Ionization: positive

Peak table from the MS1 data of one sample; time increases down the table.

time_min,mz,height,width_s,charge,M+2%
15.78,583.598,3.0e1,9,-,-
15.78,587.533,3.0e1,2,-,-
15.78,429.302,1.6e1,4,-,-
15.79,549.518,4.7e1,4,-,-
15.79,672.637,4.6e1,14,-,-
15.79,726.678,1.7e1,4,-,-
15.80,553.536,6.0e1,6,-,-
15.80,975.548,5.0e1,4,-,-
15.80,575.523,4.9e1,11,-,-
15.80,670.604,4.3e1,4,-,-
15.80,186.976,3.6e1,5,-,-
15.80,657.609,2.0e1,5,-,-
15.80,520.478,5.9e1,6,-,-
15.80,546.498,5.6e1,4,-,-
15.80,658.614,5.5e1,11,-,-
15.80,607.597,5.2e1,7,-,-
15.80,468.450,3.1e1,4,-,-
15.80,500.513,2.2e1,6,-,-
15.80,454.428,2.0e1,4,-,-
15.80,493.452,2.0e1,6,-,-
15.80,505.450,1.9e1,4,-,-
15.80,685.640,1.7e1,6,-,-
15.81,646.621,7.0e1,14,-,-
15.81,619.591,4.9e1,10,-,-
15.81,976.567,4.1e1,4,-,-
15.81,413.270,3.4e1,6,-,-
15.81,597.600,3.4e1,12,-,-
15.81,730.715,2.0e1,4,-,-
15.81,732.719,1.8e1,5,-,-
15.81,129.987,1.5e1,8,-,-
15.82,591.548,5.3e1,5,-,-
15.82,532.480,4.6e1,14,-,-
15.82,561.509,3.9e1,3,-,-
15.82,485.341,3.5e1,4,-,-
15.82,675.653,3.3e1,12,-,-
15.82,691.685,2.9e1,5,-,-
15.82,492.448,2.8e1,4,-,-
15.82,243.884,2.7e1,8,-,-
15.82,478.434,2.6e1,7,-,-
15.82,687.646,2.4e1,3,-,-
15.82,643.610,2.3e1,6,-,-
15.82,903.730,2.1e1,6,-,-
15.82,341.252,1.6e1,5,-,-
15.83,591.557,5.8e1,28,-,-
15.83,644.597,4.8e1,4,-,-
15.83,649.641,4.3e1,8,-,-
15.83,612.547,4.3e1,4,-,-
15.83,484.480,4.0e1,5,-,-
15.83,633.608,3.9e1,9,-,-
15.83,680.678,3.8e1,3,-,-
15.83,527.526,3.7e1,3,-,-
15.83,182.959,3.6e1,4,-,-
15.83,519.461,1.7e1,6,-,-
15.84,522.501,7.2e1,4,-,-
15.84,939.574,3.4e1,3,-,-
15.84,720.713,3.0e1,2,-,-
15.84,504.446,2.6e1,4,-,-
15.84,613.539,2.5e1,6,-,-
15.85,596.601,7.3e1,10,-,-
15.85,638.644,6.1e1,5,-,-
15.85,644.606,6.1e1,4,-,-
15.85,674.646,5.5e1,9,-,-
15.85,186.981,3.2e1,8,-,-
15.85,450.397,1.7e1,6,-,-
15.86,588.549,7.8e1,5,-,-
15.86,182.963,3.9e1,5,-,-
15.86,615.566,3.1e1,7,-,-
15.86,701.687,2.1e1,6,-,-
15.86,481.447,1.4e1,7,-,-
15.86,630.587,7.2e1,38,-,-
15.86,498.497,5.6e1,4,-,-
15.86,635.624,4.8e1,5,-,-
15.86,670.621,3.4e1,11,-,-
15.86,715.669,1.6e1,4,-,-
15.86,557.458,1.5e1,4,-,-
15.86,1005.565,1.5e1,6,-,-
15.87,662.652,6.9e1,12,-,-
15.87,621.610,4.6e1,10,-,-
15.87,645.607,3.9e1,3,-,-
15.87,113.013,3.3e1,10,-,-
15.87,587.530,3.1e1,4,-,-
15.87,643.573,2.4e1,6,-,-
15.87,110.016,1.4e1,7,-,-
15.88,593.578,6.2e1,4,-,-
15.88,672.622,4.5e1,6,-,-
15.88,686.643,4.3e1,14,-,-
15.88,542.540,4.2e1,7,-,-
15.88,572.518,4.1e1,3,-,-
15.88,509.471,3.7e1,5,-,-
15.88,625.643,2.9e1,12,-,-
15.88,657.598,2.9e1,5,-,-
15.88,470.466,2.5e1,3,-,-
15.88,436.359,2.2e1,3,-,-
15.89,496.479,5.9e1,26,-,-
15.89,598.588,4.3e1,5,-,-
15.89,647.621,4.3e1,5,-,-
15.89,601.537,3.7e1,10,-,-
15.89,518.463,3.0e1,6,-,-
15.89,694.705,2.2e1,5,-,-
15.89,165.988,1.5e1,3,-,-
